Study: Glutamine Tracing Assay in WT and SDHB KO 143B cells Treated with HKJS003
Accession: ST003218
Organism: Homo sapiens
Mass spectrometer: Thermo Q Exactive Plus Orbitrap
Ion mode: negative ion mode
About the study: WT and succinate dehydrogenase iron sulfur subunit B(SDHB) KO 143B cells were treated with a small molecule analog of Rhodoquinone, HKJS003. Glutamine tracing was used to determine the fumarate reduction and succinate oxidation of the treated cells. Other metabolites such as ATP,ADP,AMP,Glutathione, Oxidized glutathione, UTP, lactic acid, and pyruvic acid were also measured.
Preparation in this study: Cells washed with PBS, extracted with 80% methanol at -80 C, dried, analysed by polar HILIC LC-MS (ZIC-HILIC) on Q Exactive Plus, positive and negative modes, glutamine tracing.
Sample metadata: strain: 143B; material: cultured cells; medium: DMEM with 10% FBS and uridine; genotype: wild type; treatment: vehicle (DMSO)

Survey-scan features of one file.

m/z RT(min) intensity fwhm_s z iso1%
144.056 8.67 4.1e5 10 - -
133.060 8.67 4.0e5 7 - -
152.052 8.67 3.7e5 10 - -
116.024 8.67 3.6e5 16 - -
190.073 8.67 3.1e5 9 - -
135.055 8.67 3.0e5 10 - -
225.089 8.67 2.4e5 4 - -
196.062 8.67 2.4e5 9 - -
200.094 8.67 2.3e5 4 - -
156.056 8.67 2.1e5 4 - -
226.073 8.67 2.0e5 3 - -
228.089 8.67 2.0e5 5 - -
237.089 8.67 1.9e5 3 - -
240.089 8.67 1.8e5 4 - -
288.066 8.67 1.7e5 11 - -
255.100 8.67 1.6e5 4 - -
216.052 8.67 1.6e5 10 - -
253.084 8.67 1.5e5 6 - -
244.084 8.67 1.4e5 4 - -
152.049 8.67 1.3e5 6 - -
243.100 8.67 1.3e5 6 - -
229.084 8.67 1.2e5 4 - -
108.044 8.67 1.2e5 17 - -
227.105 8.67 1.2e5 4 - -
223.073 8.67 1.2e5 4 - -
252.100 8.67 1.1e5 4 - -
224.094 8.67 1.1e5 4 - -
232.084 8.67 1.1e5 10 - -
117.074 8.67 1.0e5 55 - -
251.105 8.67 1.0e5 3 - -
257.116 8.67 9.8e4 4 - -
242.068 8.67 9.8e4 4 - -
294.111 8.67 9.6e4 4 - -
269.116 8.67 9.5e4 4 - -
264.100 8.67 9.5e4 4 - -
273.086 8.67 9.2e4 13 - -
249.089 8.67 8.7e4 4 - -
246.100 8.67 8.7e4 4 - -
282.111 8.67 8.6e4 4 - -
222.078 8.67 8.5e4 6 - -
